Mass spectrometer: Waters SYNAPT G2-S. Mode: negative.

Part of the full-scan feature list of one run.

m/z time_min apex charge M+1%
329.2344 0.71 6.7e3 1 12
361.0843 0.71 5.6e3 - -
302.1015 0.71 4.9e3 - -
703.4470 0.71 4.7e3 - -
463.2334 0.71 4.3e3 1 40
171.1026 0.71 4.1e3 - -
323.9792 0.71 4.0e3 - -
367.2138 0.71 3.9e3 - -
383.2080 0.71 3.6e3 - -
306.0836 0.71 3.5e3 1 17
467.1888 0.71 3.1e3 - -
395.2481 0.71 2.9e3 - -
278.0890 0.71 2.8e3 1 30
297.1538 0.71 2.8e3 - -
293.1800 0.71 2.7e3 - -
225.1136 0.71 2.5e3 - -
349.2027 0.71 2.4e3 - -
365.1983 0.71 2.1e3 - -
369.2293 0.71 2.1e3 - -
171.9462 0.71 2.0e3 - -
385.2233 0.71 2.0e3 1 22
207.1028 0.71 2.0e3 - -
235.1346 0.71 2.0e3 - -
439.1967 0.71 2.0e3 - -
315.1965 0.71 1.9e3 - -
201.0386 0.71 1.9e3 - -
492.1455 0.71 1.9e3 - -
189.0578 0.71 1.9e3 - -
345.2290 0.71 1.8e3 - -
159.0467 0.71 1.8e3 - -
89.0236 0.71 1.8e3 - -
693.3379 0.71 1.7e3 - -
321.2104 0.71 1.7e3 - -
319.1913 0.71 1.7e3 - -
421.1884 0.71 1.7e3 - -
472.1780 0.71 1.7e3 - -
209.1183 0.71 1.7e3 - -
327.2187 0.71 1.7e3 - -
313.1296 0.71 1.6e3 - -
124.0070 0.71 1.6e3 - -
608.3225 0.71 1.6e3 - -
381.1923 0.71 1.6e3 - -
183.0121 0.71 1.5e3 - -
337.2036 0.71 1.5e3 - -
431.1415 0.71 1.5e3 - -
277.9730 0.71 1.5e3 - -
173.0816 0.71 1.5e3 - -
201.1126 0.71 1.5e3 - -
441.1885 0.71 1.4e3 - -
249.1138 0.71 1.4e3 - -
519.1315 0.71 1.3e3 - -
371.2462 0.71 1.2e3 - -
321.9981 0.71 1.2e3 - -
401.2185 0.71 1.2e3 - -
243.1241 0.71 1.1e3 - -
201.9572 0.71 1.1e3 - -
227.1286 0.71 1.1e3 - -
279.1640 0.71 9.9e2 - -
138.0193 0.71 9.6e2 - -
415.1982 0.71 9.5e2 - -
496.1425 0.73 9.0e3 1 24
494.1632 0.73 4.7e3 - -
128.0349 0.73 2.6e3 - -
435.1735 0.73 2.1e3 - -
187.0416 0.73 1.6e3 - -
247.9626 0.73 1.1e3 - -
232.9741 0.73 1.0e3 - -
546.1242 0.73 9.9e2 - -
203.0346 0.75 4.8e3 - -
202.0380 0.75 3.7e3 - -
218.9826 0.75 1.8e3 - -
188.9488 0.75 1.6e3 - -
144.9589 0.75 1.5e3 - -
222.9846 0.75 1.1e3 - -
324.0944 0.76 1.1e4 1 13
205.9329 0.76 4.4e3 - -
377.0059 0.76 4.2e3 - -
352.8543 0.76 3.5e3 - -
352.1255 0.76 3.4e3 - -
366.1054 0.76 2.5e3 - -
239.9033 0.76 2.1e3 - -
231.9675 0.76 1.8e3 - -
233.9470 0.76 1.5e3 - -
176.9792 0.76 1.3e3 - -
221.9462 0.76 1.3e3 - -
392.0830 0.76 1.2e3 - -
161.9425 0.76 9.5e2 - -
315.0416 0.78 6.1e3 1 9
307.8563 0.78 3.7e3 - -
334.8797 0.78 1.4e3 - -
204.9931 0.78 1.4e3 - -
178.9193 0.80 1.7e3 - -
387.1945 0.81 1.9e3 - -
409.1765 0.81 1.2e3 - -
197.8080 0.83 1.6e5 - -
195.8110 0.83 1.2e5 - -
199.8049 0.83 6.8e4 1 2
160.8416 0.83 4.3e4 - -
162.8388 0.83 4.0e4 - -
164.8361 0.83 1.3e4 - -
205.8396 0.83 1.2e4 1 3
125.8726 0.83 6.1e3 - -
193.8155 0.83 5.8e3 - -
209.8337 0.83 4.4e3 - -
161.8491 0.83 4.0e3 - -
127.8697 0.83 3.9e3 - -
163.8462 0.83 3.5e3 - -
198.8081 0.83 2.8e3 - -
166.8338 0.83 2.5e3 - -
196.8111 0.83 2.3e3 - -
158.8463 0.83 2.2e3 - -
191.8601 0.83 2.2e3 - -
122.8932 0.83 1.8e3 - -
193.8564 0.83 1.5e3 - -
165.8427 0.83 1.4e3 - -
157.8627 0.83 1.4e3 - -
203.7986 0.83 1.2e3 - -
170.9961 0.83 1.1e3 - -
443.6621 0.85 1.9e3 - -
441.6650 0.85 1.5e3 - -
171.8885 0.85 1.1e3 - -
215.8684 0.87 2.9e3 - -
217.8653 0.87 2.4e3 - -
219.8452 0.88 1.8e3 - -
221.8418 0.88 1.3e3 - -
141.8673 0.88 1.2e3 - -
184.8767 0.90 9.6e2 - -
180.8992 0.92 9.5e2 - -
225.8974 0.93 2.7e3 - -
342.8265 0.93 1.5e3 - -
229.8742 0.93 1.1e3 - -
181.8973 0.93 1.1e3 - -
164.9274 0.93 9.9e2 - -
215.9046 0.97 1.1e3 - -
233.9312 0.99 1.1e3 - -
352.8545 1.00 4.1e3 - -
207.9311 1.00 2.7e3 - -
297.8269 1.00 1.3e3 - -
498.7856 1.02 1.1e3 - -
145.9301 1.05 2.3e3 - -
365.8864 1.05 1.0e3 - -
235.9262 1.07 9.7e3 - -
307.8565 1.08 4.3e3 - -
239.9031 1.08 2.4e3 - -
103.9194 1.08 1.0e3 - -
180.9734 1.13 2.7e3 - -
420.8417 1.17 1.2e3 1 22
162.9823 1.20 1.0e3 - -
420.8418 1.31 1.0e3 - -
263.8665 1.32 1.2e3 - -
178.9785 1.44 3.4e3 - -
352.8584 2.37 1.0e3 - -
256.9569 3.55 9.5e2 - -
194.9065 4.91 1.1e3 - -
320.8893 5.25 1.7e3 - -
256.9571 5.32 1.1e3 - -
146.9619 5.59 1.8e3 - -
240.9128 5.64 1.3e3 - -
146.9389 6.21 3.7e3 - -
336.8618 6.21 1.3e3 1 21
190.9292 6.38 3.8e3 - -
145.9313 6.46 1.5e3 - -
261.1370 6.50 9.5e2 - -
174.9568 6.51 6.3e3 - -
187.0989 6.67 5.2e3 1 14
209.0808 6.67 1.3e3 - -
162.9835 6.68 1.1e3 - -
263.8796 6.74 2.4e3 - -
265.8773 6.74 2.0e3 1 15
206.9743 6.75 6.3e3 - -
138.0201 6.75 1.6e3 - -
165.9800 6.80 2.1e3 - -
102.9488 6.82 1.7e3 - -
145.9313 6.97 1.4e3 - -
215.1302 7.06 1.3e3 - -
201.1148 7.07 1.0e3 - -
383.2110 7.09 1.2e3 - -
168.0308 7.12 1.0e3 - -
299.0980 7.15 1.2e3 - -
371.2474 7.15 1.1e3 - -
242.1780 7.19 1.4e3 1 26
369.2323 7.20 1.7e3 - -
549.1696 7.22 9.6e2 - -
165.9801 7.24 5.5e3 - -
486.1163 7.24 3.1e3 1 28
265.8772 7.24 2.9e3 - -
263.8795 7.24 2.8e3 - -
394.8909 7.24 1.3e3 - -
449.1946 7.24 9.8e2 - -
564.1347 7.26 2.1e3 - -
568.0768 7.26 1.1e3 - -
740.3603 7.26 9.5e2 - -
494.1503 7.27 3.7e3 - -
519.1362 7.27 3.7e3 1 28
487.1976 7.27 2.7e3 - -
397.2252 7.27 1.3e3 1 24
442.1954 7.27 1.2e3 - -
493.1605 7.27 1.1e3 - -
227.1307 7.27 1.1e3 - -
329.2368 7.29 2.8e4 1 19
467.1922 7.29 1.0e4 1 26
546.1291 7.29 2.8e3 1 29
257.0432 7.29 2.3e3 - -
494.1658 7.29 2.2e3 - -
488.1163 7.29 1.2e3 - -
495.1712 7.29 1.2e3 - -
681.4678 7.31 3.0e3 1 48
597.0803 7.31 2.4e3 1 26
735.3872 7.31 1.9e3 1 32
841.3337 7.31 1.9e3 - -
439.1963 7.31 1.5e3 - -
734.3788 7.31 1.4e3 - -
535.1064 7.31 1.2e3 - -
503.1675 7.31 1.1e3 - -
459.1489 7.31 1.1e3 - -
470.1452 7.31 1.0e3 - -
613.0742 7.31 1.0e3 - -
565.1374 7.31 1.0e3 - -
441.1187 7.32 5.3e3 1 28
902.2988 7.32 1.7e3 1 58
517.1747 7.32 1.4e3 - -
581.1081 7.32 9.6e2 - -
419.2096 7.34 4.4e4 1 22
436.1843 7.34 3.4e3 - -
793.4229 7.34 2.6e3 - -
468.1486 7.34 1.6e3 - -
859.3003 7.34 1.6e3 1 52
642.0796 7.34 1.0e3 - -
495.1531 7.34 9.5e2 - -
449.1520 7.36 3.6e3 - -
215.1304 7.36 2.1e3 - -
779.3543 7.36 1.6e3 - -
482.1847 7.36 1.4e3 - -
491.1701 7.36 1.0e3 - -
825.3593 7.38 4.7e3 1 48
824.3542 7.38 3.1e3 - -
448.1478 7.38 2.3e3 - -
337.2060 7.38 1.9e3 - -
451.1168 7.38 1.8e3 1 33
873.2937 7.38 1.1e3 - -
790.3507 7.38 1.0e3 - -
551.0741 7.38 1.0e3 - -
463.1698 7.38 9.5e2 - -
857.2982 7.39 2.9e3 1 57
319.1948 7.39 2.8e3 1 26
471.1774 7.39 1.7e3 - -
689.4359 7.39 1.7e3 - -
477.0946 7.39 1.4e3 - -
856.2899 7.39 1.2e3 - -
795.3466 7.41 3.6e3 1 39
403.2357 7.41 1.6e3 - -
1148.5584 7.41 1.1e3 - -
501.1489 7.41 9.4e2 - -
449.1214 7.43 3.1e3 - -
468.1415 7.43 1.4e3 - -
242.1785 7.46 1.5e3 - -
1193.5586 7.46 1.0e3 - -
437.2017 7.46 9.5e2 - -
779.3567 7.47 1.9e3 - -
809.3922 7.47 1.8e3 - -
649.3828 7.47 1.2e3 - -
1133.5786 7.49 2.7e3 - -
453.1659 7.49 2.6e3 1 36
1153.5666 7.49 1.4e3 1 42
1177.5959 7.49 1.4e3 - -
1079.6744 7.51 2.9e3 - -
275.0925 7.51 2.4e3 - -
788.3728 7.51 1.3e3 - -
247.0977 7.51 1.1e3 - -
1177.5847 7.51 9.4e2 - -
407.1553 7.52 2.9e3 - -
1133.5940 7.52 1.9e3 - -
1167.5549 7.52 1.4e3 - -
784.3615 7.52 1.3e3 - -
327.1825 7.52 1.1e3 - -
780.3570 7.52 1.0e3 - -
1161.6179 7.52 9.7e2 - -
803.3786 7.54 1.6e3 - -
761.3754 7.54 1.6e3 - -
701.4350 7.56 1.8e3 - -
134.8656 7.56 1.5e3 - -
679.4497 7.56 1.4e3 1 33
1168.5262 7.56 1.3e3 1 91
805.3793 7.58 5.6e3 - -
1163.5227 7.58 5.5e3 - -
788.4089 7.58 2.4e3 - -
1152.5611 7.58 1.7e3 - -
431.2331 7.58 1.7e3 - -
665.4108 7.58 1.2e3 - -
351.1894 7.58 1.1e3 - -
810.4011 7.58 9.5e2 - -
349.2057 7.59 3.0e3 - -
449.1985 7.59 2.9e3 - -
471.1737 7.59 2.4e3 - -
411.1782 7.59 1.5e3 - -
132.8682 7.59 1.5e3 - -
827.3647 7.59 1.0e3 - -
1179.5211 7.59 9.6e2 1 94
409.1809 7.61 3.6e3 - -
1102.6519 7.61 1.2e3 - -
327.2209 7.63 3.2e3 - -
1147.5551 7.63 2.8e3 - -
1179.5909 7.63 1.3e3 - -
1168.5476 7.63 1.1e3 - -
896.2841 7.63 9.8e2 - -
760.3776 7.64 3.7e3 - -
1118.5984 7.64 1.6e3 - -
768.3764 7.64 1.2e3 - -
331.1943 7.64 1.0e3 - -
405.1409 7.66 4.4e3 - -
723.3898 7.66 4.2e3 1 50
785.3676 7.66 2.7e3 - -
373.2036 7.66 1.7e3 - -
739.3615 7.68 2.2e4 1 47
728.4147 7.68 1.3e4 - -
1130.5793 7.68 1.1e4 1 99
1099.6489 7.68 9.5e3 1 74
436.1989 7.68 3.4e3 - -
708.4257 7.68 3.2e3 - -
1165.5242 7.68 3.1e3 1 66
1079.6421 7.68 1.8e3 - -
737.3649 7.68 1.5e3 - -
1192.5239 7.68 1.3e3 - -
313.1783 7.68 1.3e3 - -
333.1802 7.68 1.2e3 - -
729.4470 7.68 1.2e3 - -
334.1852 7.68 9.4e2 - -
754.3691 7.70 1.3e4 1 70
1162.5178 7.70 4.6e3 - -
678.4219 7.70 3.9e3 - -
743.3593 7.70 2.8e3 1 50
798.3752 7.70 2.2e3 - -
415.1930 7.70 1.6e3 - -
1080.6762 7.70 1.4e3 - -
333.7573 7.70 1.3e3 3 62
790.3584 7.70 1.2e3 - -
764.3682 7.70 9.7e2 - -
804.3803 7.70 9.6e2 - -
725.4346 7.71 2.4e5 1 41
741.4083 7.71 3.1e4 1 45
414.2178 7.71 1.2e4 1 23
710.4632 7.71 4.1e3 1 31
191.1455 7.71 3.6e3 - -
109.0660 7.71 3.1e3 - -
765.3734 7.71 2.6e3 1 58
1106.6009 7.71 2.4e3 - -
823.4010 7.71 2.2e3 - -
769.3955 7.71 1.6e3 - -
1169.5348 7.71 1.6e3 - -
1101.6222 7.71 1.5e3 1 89
341.8261 7.71 1.2e3 - -
233.1203 7.71 1.0e3 - -
367.2195 7.71 1.0e3 - -
1166.5515 7.71 1.0e3 - -
1097.6320 7.71 9.9e2 - -
351.2216 7.73 2.7e6 1 19
703.4526 7.73 2.0e6 1 41
1109.6038 7.73 8.1e4 1 57
1108.5989 7.73 3.6e4 - -
1093.6349 7.73 2.9e4 1 67
387.1984 7.73 1.2e4 1 24
707.4228 7.73 7.1e3 - -
206.1327 7.73 6.0e3 - -
1107.6078 7.73 5.1e3 - -
271.2092 7.73 4.8e3 1 25
738.3649 7.73 2.0e3 - -
768.3670 7.73 1.9e3 1 41
761.3674 7.73 1.5e3 - -
333.8549 7.73 1.4e3 - -
333.9113 7.73 1.3e3 - -
343.0259 7.73 1.3e3 - -
1104.5998 7.73 1.3e3 1 71
436.1480 7.73 1.2e3 - -
1168.5638 7.73 1.2e3 1 70
689.4107 7.73 1.1e3 - -
189.0932 7.73 1.0e3 - -
333.2111 7.75 4.5e6 1 22
756.3648 7.75 2.1e5 1 67
235.1360 7.75 7.2e4 1 15
315.1995 7.75 4.9e4 1 22
207.1041 7.75 3.0e4 1 14
175.1138 7.75 3.0e4 1 14
747.4170 7.75 9.5e3 1 51
741.3638 7.75 7.7e3 1 41
289.2200 7.75 7.6e3 1 25
163.1137 7.75 5.3e3 1 16
219.1044 7.75 5.2e3 - -
334.2374 7.75 5.1e3 - -
664.4061 7.75 4.8e3 1 42
729.4170 7.75 3.8e3 - -
1164.5232 7.75 3.8e3 - -
1146.5517 7.75 3.0e3 - -
221.1199 7.75 2.8e3 - -
209.1197 7.75 2.7e3 - -
237.1151 7.75 2.5e3 - -
183.1039 7.75 2.0e3 - -
217.1252 7.75 1.9e3 - -
239.1673 7.75 1.7e3 - -
1055.6850 7.75 1.5e3 1 56
751.3830 7.75 1.4e3 - -
